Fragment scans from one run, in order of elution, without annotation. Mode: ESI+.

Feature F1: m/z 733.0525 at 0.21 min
mz: [622.0257, 149.0168, 644.0110, 377.0155, 131.0064, 167.0221, 623.0209, 582.0301, 677.9938, 602.0126, 540.1063, 116.0751, 729.9371, 379.0095, 586.3665, 640.9852, 713.9186, 589.7264, 679.9883, 580.8356, 501.9421, 617.6435, 531.0555, 711.9355, 551.0969, 426.8743, 540.0214, 574.8260, 567.9199]
height: [100, 32, 22, 15, 13, 10, 9, 9, 9, 8, 8, 8, 8, 7, 7, 7, 7, 7, 6, 6, 6, 6, 6, 5, 5, 5, 5, 5, 5]

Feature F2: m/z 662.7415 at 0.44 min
mz: [291.1203, 273.1073, 186.0765, 204.0872, 436.1937, 292.1208, 126.0568, 128.0731, 214.0731, 144.0685, 418.1808, 226.0736, 215.0708, 196.0588, 166.0503, 184.0607, 622.0214, 437.1942, 184.0364, 146.0813, 138.0642, 639.2775, 374.1632, 102.0558, 622.0751, 168.0622, 95.8949, 112.0990, 142.0281, 209.0673, 116.0725, 187.0775, 438.2170, 247.1236, 261.1075, 178.0446]
height: [100, 49, 46, 38, 31, 27, 26, 24, 21, 18, 15, 14, 13, 13, 12, 11, 11, 10, 9, 9, 8, 8, 8, 8, 8, 7, 7, 7, 6, 6, 6, 6, 6, 6, 6, 5]

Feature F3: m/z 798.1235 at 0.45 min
mz: [160.0751, 177.1033, 622.0249, 161.0787, 623.0267]
height: [100, 23, 22, 16, 4]

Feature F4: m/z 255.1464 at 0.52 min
mz: [195.1133, 167.1182, 196.1178, 125.0728, 98.0634, 168.1175, 198.1088, 239.1220, 150.0919, 238.1143, 154.0766, 84.0866, 190.0140, 122.0777, 131.0647, 110.0819, 193.0989, 173.0819, 252.1055, 105.0727, 129.1056, 175.1171, 164.0826]
height: [100, 30, 19, 17, 10, 7, 6, 5, 5, 4, 4, 4, 4, 4, 4, 4, 4, 4, 3, 3, 3, 3, 3]

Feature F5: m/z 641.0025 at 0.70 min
mz: [602.0299, 173.1279, 460.0139, 518.0181, 461.0989, 154.0951, 525.9550, 517.9858, 219.1234, 198.0847, 192.8889, 235.1115, 308.1616, 440.7772, 369.1753, 286.9789, 456.1207, 580.2097, 316.9406, 357.1201, 469.9292, 299.1261, 540.0156, 521.9973, 365.1747, 513.8683, 311.1825, 381.0864]
height: [100, 43, 32, 29, 28, 27, 26, 26, 26, 25, 25, 24, 23, 23, 23, 23, 22, 22, 22, 22, 21, 21, 20, 20, 20, 20, 19, 19]

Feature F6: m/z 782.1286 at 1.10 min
mz: [144.0814, 622.0300, 161.1064, 623.0219, 146.0867, 715.5729, 140.0456, 145.0837, 344.9093, 520.7912, 559.0855, 342.1648, 178.0803, 525.2499, 530.9572, 665.8652, 454.9083, 514.9855, 162.0464, 647.1373, 555.0201, 590.7944, 717.9635, 690.2090, 739.9675]
height: [100, 36, 12, 7, 6, 6, 5, 5, 5, 4, 4, 4, 4, 4, 4, 4, 4, 4, 3, 3, 3, 3, 3, 3, 3]

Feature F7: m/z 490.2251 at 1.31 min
mz: [490.2262, 308.1458, 240.0421, 309.1552, 252.9452, 326.1594, 282.0988, 312.8688, 114.0862, 240.9611, 133.1032, 243.1020, 231.0943, 248.0831, 209.1000, 257.0128, 353.1313, 370.0611, 204.1055, 315.0152, 261.2011]
height: [100, 49, 10, 9, 9, 8, 8, 7, 7, 6, 6, 6, 6, 6, 6, 6, 6, 6, 6, 6, 6]

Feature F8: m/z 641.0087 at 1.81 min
mz: [602.0228, 520.9583, 208.1063, 524.1034, 403.2030, 476.0124, 208.0295, 478.2218, 428.0577, 309.1303, 403.8788, 333.0992, 479.9864, 561.9951, 183.1127, 486.3786, 497.1765, 513.7830, 199.0764]
height: [100, 36, 36, 34, 32, 30, 28, 28, 26, 25, 25, 24, 24, 24, 23, 23, 23, 23, 23]

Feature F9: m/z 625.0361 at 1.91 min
mz: [622.0285, 623.0320, 540.0054, 477.9889, 558.0187, 541.0093, 475.9957, 455.9879, 393.9709]
height: [100, 34, 15, 5, 5, 4, 4, 3, 3]

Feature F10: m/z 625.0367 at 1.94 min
mz: [622.0285, 623.0313, 540.0063, 477.9881, 558.0161, 475.9933, 455.9863, 541.0105, 393.9695]
height: [100, 32, 13, 5, 4, 4, 4, 4, 3]

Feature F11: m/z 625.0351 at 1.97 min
mz: [622.0287, 623.0316, 540.0060, 477.9889, 558.0162, 393.9703, 541.0073, 475.9917]
height: [100, 36, 15, 5, 4, 4, 4, 3]

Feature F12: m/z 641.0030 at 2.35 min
mz: [168.0682, 602.0295, 186.0744, 301.1324, 248.0296, 184.0397, 329.1360, 204.0853, 309.0943, 148.0570, 228.1352, 255.0517, 603.0424, 638.2390, 176.0627, 567.2421, 212.1251, 327.1078, 380.0872, 624.2900, 389.9847, 206.0241, 257.0839, 410.2249, 403.2010, 619.2053, 151.0877, 152.0893, 202.0514, 465.0340, 526.1077, 166.0939, 639.2190, 545.0771, 438.0844, 599.1908]
height: [100, 93, 78, 78, 78, 75, 71, 50, 49, 45, 45, 39, 37, 36, 35, 35, 33, 32, 31, 30, 29, 28, 27, 27, 26, 26, 26, 26, 26, 26, 26, 25, 25, 25, 25, 25]

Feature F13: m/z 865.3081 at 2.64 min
mz: [204.0864, 334.1133, 168.0655, 186.0776, 243.0282, 238.1075, 407.0900, 589.2179, 404.1505, 126.0560, 138.0538, 205.0891, 165.0766, 407.1671, 589.1889, 192.0694, 344.1385, 288.1115, 98.9862, 129.0531, 590.2228, 735.2954, 236.0941, 326.1244, 610.1957, 270.0930, 750.1492, 256.1201, 529.1990, 316.1345, 519.1949, 183.0901, 210.0764, 693.2659, 130.0509, 226.0697]
height: [100, 62, 48, 41, 39, 35, 35, 28, 27, 27, 26, 23, 22, 21, 20, 19, 18, 16, 15, 13, 13, 12, 12, 11, 10, 9, 9, 9, 9, 9, 8, 8, 8, 7, 7, 7]

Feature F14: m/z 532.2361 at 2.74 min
mz: [532.2358, 308.1467, 326.1576, 309.1499, 229.0666, 327.1609, 129.1037]
height: [100, 49, 26, 12, 7, 4, 2]

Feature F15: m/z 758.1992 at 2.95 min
mz: [331.1680, 229.0993, 332.1737, 348.0711, 261.1291, 136.0608, 159.0576, 622.0275, 333.1699, 230.1031, 608.3248, 522.6461, 747.3249, 300.1356, 370.1848, 185.1023, 168.0873, 717.3894, 333.2017, 335.1816, 570.1389, 622.7297, 661.2114, 315.1693, 451.1780, 169.0879, 428.0391, 247.1456, 257.1676, 645.2740, 746.6050, 159.0883, 379.0004, 675.4708, 175.0533, 631.7349]
height: [100, 25, 24, 22, 11, 7, 6, 6, 5, 5, 5, 5, 4, 4, 4, 4, 4, 4, 4, 4, 4, 4, 4, 4, 4, 4, 4, 3, 3, 3, 3, 3, 3, 3, 3, 3]

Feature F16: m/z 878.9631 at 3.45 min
mz: [740.8917, 183.1481, 741.3911, 878.9648, 585.3622, 249.1602, 282.1795, 741.8955, 211.1456, 672.3926, 375.2246, 277.1525, 260.2012, 732.3790, 732.8833, 374.2074, 326.1747, 586.3661, 147.1157, 742.3911, 303.1694, 250.1623, 822.4157, 180.1040, 130.0860, 261.1272, 826.3732, 376.2230, 396.2278, 136.0774, 299.1618, 233.1274, 439.2503, 558.3264, 351.2112, 822.9270]
height: [100, 79, 77, 61, 52, 44, 33, 30, 30, 28, 27, 25, 23, 22, 20, 15, 13, 12, 12, 11, 10, 9, 9, 9, 8, 8, 8, 8, 8, 8, 8, 8, 7, 7, 7, 7]

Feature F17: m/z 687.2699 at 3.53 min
mz: [343.1665, 589.3014, 687.2657, 466.2318, 563.2875, 467.2422, 465.2287, 590.3031, 438.2036, 464.2246, 622.0333, 325.1514, 344.1699, 439.2126, 587.2832, 623.0378, 180.1017, 345.1712, 257.1228, 563.2118, 468.2580, 227.1036, 301.1474, 185.1345, 187.1216, 561.6193, 572.2634, 564.3046, 670.2692, 450.1996, 669.2623, 294.1062, 244.1036, 303.1714, 247.0408, 296.2026]
height: [100, 53, 42, 37, 23, 19, 19, 17, 16, 12, 12, 9, 9, 8, 8, 7, 6, 6, 6, 6, 6, 6, 5, 5, 5, 5, 5, 5, 4, 4, 4, 4, 4, 4, 4, 4]

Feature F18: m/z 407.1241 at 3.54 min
mz: [202.0846, 146.0583, 203.0891, 355.2575, 325.1536, 180.1013, 273.1800, 215.1397, 187.1458, 319.2400, 100.0777, 353.2465, 145.1021, 147.1170, 131.0845, 281.1580, 189.1664, 185.1328, 245.1673, 318.1201, 195.0962, 164.0693, 201.1760, 95.0514, 229.1608, 242.1919, 167.0831, 213.1658, 197.1325, 338.2551, 111.0514, 248.1038, 136.0780, 173.0993, 184.0713, 217.1518]
height: [100, 17, 17, 16, 12, 12, 7, 6, 6, 6, 6, 6, 6, 6, 6, 5, 5, 5, 5, 5, 4, 4, 4, 4, 4, 4, 4, 4, 4, 4, 4, 4, 4, 4, 4, 4]

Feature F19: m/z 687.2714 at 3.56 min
mz: [343.1662, 589.3023, 466.2270, 464.2171, 687.2642, 465.2288, 590.3072, 344.1700, 467.2431, 468.2469, 622.0309, 438.2029, 563.2789, 180.1026, 623.0312, 439.2026, 587.2765, 332.1798, 564.2922, 167.0210, 159.0917, 572.2782, 354.1750, 591.3142, 331.1623, 303.1713, 462.2191, 524.1387, 588.3167, 411.2215, 354.0935, 169.1335, 286.0927, 606.2119, 366.1808, 167.0741]
height: [100, 66, 29, 29, 27, 20, 15, 14, 12, 10, 10, 10, 10, 9, 9, 8, 6, 5, 5, 5, 5, 5, 5, 4, 4, 4, 4, 4, 4, 4, 4, 4, 4, 4, 3, 3]

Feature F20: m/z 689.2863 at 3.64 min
mz: [344.1718, 689.2825, 343.1649, 591.3176, 469.2551, 565.3043, 345.1763, 592.3190, 466.2336, 564.1975, 468.2520, 622.0285, 566.3068, 467.2343, 470.2562, 565.2073, 623.0314, 589.2974, 180.1026, 671.2806, 672.2788]
height: [100, 99, 51, 44, 32, 26, 20, 19, 14, 12, 9, 9, 8, 6, 6, 5, 4, 4, 4, 3, 3]

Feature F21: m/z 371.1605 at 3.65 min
mz: [371.1615, 241.1011, 297.0917, 206.1148, 235.1004, 315.1341, 261.1458, 242.0809, 289.9833, 195.1234, 157.1098, 242.1420, 179.1056, 181.0073, 103.0561, 269.9364, 354.1619, 145.0777, 181.0341, 353.0737, 200.1260, 137.0625, 178.9634, 149.9501, 192.1094, 246.1374, 196.1154, 353.1465, 230.0334, 252.0887, 295.0252, 349.8254, 126.0885, 298.0355, 264.0788, 308.0867]
height: [100, 16, 7, 5, 4, 4, 4, 4, 4, 4, 4, 4, 4, 4, 4, 4, 3, 3, 3, 3, 3, 3, 3, 3, 3, 3, 3, 3, 3, 3, 3, 3, 3, 3, 3, 3]

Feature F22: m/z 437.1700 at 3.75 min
mz: [378.0951, 229.1539, 420.1443, 379.1026, 421.1455, 326.2072, 366.1015, 180.1016, 211.1443, 291.0646, 183.1488, 346.0704, 437.1679, 246.1078, 195.1076, 367.0861, 183.1139, 306.0553, 316.0563, 380.1029, 318.0440, 378.1549, 292.1187, 173.0943, 179.0917]
height: [100, 25, 24, 15, 10, 10, 8, 6, 6, 6, 6, 6, 5, 4, 4, 4, 4, 4, 4, 3, 3, 3, 3, 3, 3]

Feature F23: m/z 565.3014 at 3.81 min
mz: [344.1732, 343.1660, 565.3008, 345.1760, 440.2181, 441.2229, 468.2496, 469.2561, 442.2291, 164.0719]
height: [100, 88, 35, 23, 22, 12, 9, 7, 4, 3]

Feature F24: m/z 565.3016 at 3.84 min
mz: [344.1719, 343.1650, 565.3010, 345.1767, 441.2259, 440.2185, 469.2529, 468.2522, 442.2255, 346.1767, 285.1581, 272.1484]
height: [100, 65, 23, 18, 15, 8, 6, 6, 6, 5, 4, 4]

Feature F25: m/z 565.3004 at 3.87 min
mz: [442.2323, 345.1805, 470.2644, 443.2392, 346.1837, 344.1728, 471.2636, 343.1629, 166.0858, 126.0924, 275.1398, 180.1019]
height: [100, 76, 52, 16, 12, 11, 8, 8, 7, 5, 4, 4]

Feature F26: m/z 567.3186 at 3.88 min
mz: [442.2338, 345.1814, 567.3197, 470.2641, 443.2364, 346.1868, 471.2693, 166.0849, 180.1004, 344.1725, 178.0864, 472.2680, 444.2370, 382.2134]
height: [100, 77, 61, 35, 22, 19, 13, 12, 11, 5, 4, 4, 4, 3]

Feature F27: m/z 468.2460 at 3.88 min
mz: [344.1719, 345.1750, 343.1657, 285.1599, 110.0732, 468.2500, 212.1302, 431.3118, 346.1792, 271.1448, 197.1283, 466.3058, 157.0993, 225.1348, 156.0775, 119.0891, 227.0992, 271.2024, 301.1490, 327.2286, 269.1903]
height: [100, 19, 18, 10, 9, 9, 6, 5, 5, 5, 4, 4, 4, 4, 3, 3, 3, 3, 3, 3, 3]

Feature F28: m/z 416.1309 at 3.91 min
mz: [292.1189, 180.1020, 274.1078, 253.0996, 218.0818, 271.1101, 172.0426, 293.1187, 156.0840, 154.0320, 246.1122, 416.1276, 172.0787, 126.0924, 290.1037, 154.0698, 232.1017, 273.1245, 220.0948, 217.0643, 275.1141, 398.1184, 174.0871, 218.1165, 200.0740, 228.1032, 303.1678, 272.1121, 120.0848, 126.1263, 134.1049, 280.1149, 181.0988, 207.1192, 157.1016, 192.1035]
height: [100, 38, 37, 29, 22, 19, 15, 15, 13, 13, 13, 10, 8, 8, 7, 6, 6, 6, 6, 6, 6, 6, 6, 6, 5, 5, 5, 4, 4, 4, 4, 4, 3, 3, 3, 3]

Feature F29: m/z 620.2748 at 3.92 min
mz: [540.0058, 477.9901, 558.0158, 475.9948, 393.9709, 455.9866, 415.9709, 413.9773, 217.1337, 331.9532, 541.0096, 457.9834, 351.9613, 289.9428, 333.9480, 287.9478, 269.9387, 478.9907, 559.0190, 125.9925, 395.9653, 373.9627, 353.9551, 290.9261]
height: [100, 28, 27, 19, 18, 15, 14, 12, 8, 8, 8, 6, 5, 5, 4, 4, 3, 3, 3, 3, 3, 3, 3, 3]

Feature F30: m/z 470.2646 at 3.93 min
mz: [345.1810, 470.2643, 346.1826, 166.0871, 344.1720, 285.1593, 180.1030, 178.0852, 126.0888]
height: [100, 30, 19, 17, 12, 7, 6, 4, 4]

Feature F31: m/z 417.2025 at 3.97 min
mz: [292.1187, 294.1356, 274.1087, 180.1006, 246.1163, 218.0802, 295.1387, 293.1143, 264.1229, 214.0854, 232.1018, 219.0903, 276.1351, 174.0929, 186.0926, 275.1161, 124.0744, 216.0987, 254.1260, 200.1021, 303.1687, 235.1174, 131.0941, 137.0641, 181.1046, 156.1281, 109.0925, 183.1190, 161.0722, 187.1572, 282.1368, 155.0848, 193.1117, 415.2616, 149.0948, 238.1697]
height: [100, 76, 51, 41, 19, 19, 18, 13, 11, 11, 10, 9, 9, 8, 8, 8, 8, 8, 7, 7, 7, 7, 6, 6, 6, 6, 6, 6, 6, 6, 5, 5, 5, 5, 5, 5]

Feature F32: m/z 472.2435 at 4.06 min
mz: [180.1018, 347.1617, 303.1704, 181.1048, 168.0658, 348.1630, 304.1744, 124.0758, 183.1006]
height: [100, 18, 18, 10, 7, 5, 5, 3, 3]

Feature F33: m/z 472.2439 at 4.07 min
mz: [180.1026, 181.1043, 183.1042, 347.1596, 303.1700, 182.0955, 168.0658, 184.1043, 348.1672]
height: [100, 17, 14, 12, 11, 7, 5, 5, 3]

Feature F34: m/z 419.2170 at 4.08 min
mz: [295.1431, 180.1018, 296.1489, 275.1378, 292.1155, 349.2107, 126.0891, 185.1325, 199.1154, 386.2328, 294.1384, 385.2404, 153.0536, 171.1153, 231.1421, 236.0803, 130.0702, 165.0721, 207.1388, 367.2197, 279.1708, 111.1058, 235.1310, 175.1086, 233.1577, 417.1816, 319.2121, 213.1211, 265.1590, 193.1066, 159.0902, 216.1052, 119.0526, 231.1721, 166.0832, 208.0890]
height: [100, 56, 13, 9, 9, 8, 8, 8, 8, 7, 7, 6, 6, 6, 6, 6, 5, 5, 5, 5, 5, 5, 5, 5, 5, 5, 4, 4, 4, 4, 4, 4, 4, 4, 4, 4]

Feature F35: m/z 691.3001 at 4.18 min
mz: [180.1014, 399.1228, 470.2667, 400.1246, 301.1553, 275.1382, 181.1070, 471.2684, 345.1786, 305.1854, 622.0349, 306.1856]
height: [100, 84, 58, 21, 19, 13, 11, 9, 7, 4, 4, 3]

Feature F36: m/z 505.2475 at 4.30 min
mz: [307.1457, 171.0910, 308.1491, 180.0995, 382.1768, 309.1602, 235.1224, 154.0665, 434.2386, 178.0837, 331.2233, 211.1397, 166.0841, 243.1729, 300.1216, 383.1774, 353.2455, 203.0887, 319.1388, 137.0611, 463.2368, 469.2458, 215.0764, 290.2109, 503.2976, 303.1685, 247.1210, 467.2357, 321.1682, 355.2604, 193.0936, 212.1490, 226.0862, 252.0655, 144.0798, 293.1323]
height: [100, 36, 35, 25, 24, 21, 21, 20, 15, 12, 9, 9, 8, 8, 8, 8, 7, 7, 7, 7, 7, 7, 7, 7, 7, 6, 6, 6, 6, 6, 6, 6, 6, 6, 6, 6]

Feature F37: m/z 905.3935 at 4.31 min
mz: [905.3949, 903.3833, 323.0849, 175.0393, 633.1730, 887.4764, 345.0683, 691.6016, 260.1073, 481.2502, 483.2845, 620.1794, 749.1982, 351.0891, 460.6508, 219.0827, 461.2508, 301.2204, 227.1032, 325.1020, 218.0804, 258.1062, 571.1222, 669.3246, 401.1496, 484.0100, 493.5663, 485.2406, 261.1470, 355.2380, 373.1596, 837.4415, 370.1822, 397.1806, 509.2297, 169.0960]
height: [100, 4, 2, 2, 2, 1, 1, 1, 1, 1, 1, 1, 1, 1, 1, 1, 1, 1, 1, 1, 1, 1, 1, 1, 1, 1, 1, 1, 1, 1, 1, 1, 1, 1, 1, 1]

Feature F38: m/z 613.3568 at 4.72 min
mz: [180.1032, 361.1757, 301.1491, 319.1640, 181.1076, 486.2671, 401.1861, 485.2457, 365.1471, 177.0588, 203.0761, 241.1020, 126.0904, 313.1541, 202.0912, 124.0863, 304.1342, 429.2335, 132.1014, 147.0880, 490.2371, 253.0792, 459.1501, 175.0843, 443.2762, 82.0660, 252.1700, 323.1426, 510.6821, 130.0393, 263.1883, 563.7455, 470.2765, 463.2329, 434.7069, 286.1929]
height: [100, 18, 17, 16, 12, 12, 10, 10, 10, 9, 9, 9, 9, 8, 8, 8, 7, 7, 7, 7, 7, 7, 6, 6, 6, 6, 6, 6, 6, 6, 6, 6, 6, 6, 6, 5]

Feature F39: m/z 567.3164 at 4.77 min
mz: [180.1019, 303.1698, 275.1381, 181.1062, 470.2658, 345.1824, 442.2349]
height: [100, 18, 15, 14, 8, 8, 6]

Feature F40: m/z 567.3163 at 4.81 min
mz: [180.1015, 275.1382, 303.1695, 470.2623, 345.1853, 181.1048, 442.2344, 276.1415]
height: [100, 22, 16, 12, 8, 7, 5, 5]

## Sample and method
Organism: Mus musculus
Instrument: impact
Study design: Mouse caecum tissue extracts were profiled by untargeted LC-MS/MS to study metabolites linked to intestinal FXR agonism and colon cancer. Runs include healthy caecum samples, colorectal cancer samples, solvent blanks, wash runs and standard mixes.
Material: caecum tissue
Extract: methanol-water (1:1)
Health: healthy
Method: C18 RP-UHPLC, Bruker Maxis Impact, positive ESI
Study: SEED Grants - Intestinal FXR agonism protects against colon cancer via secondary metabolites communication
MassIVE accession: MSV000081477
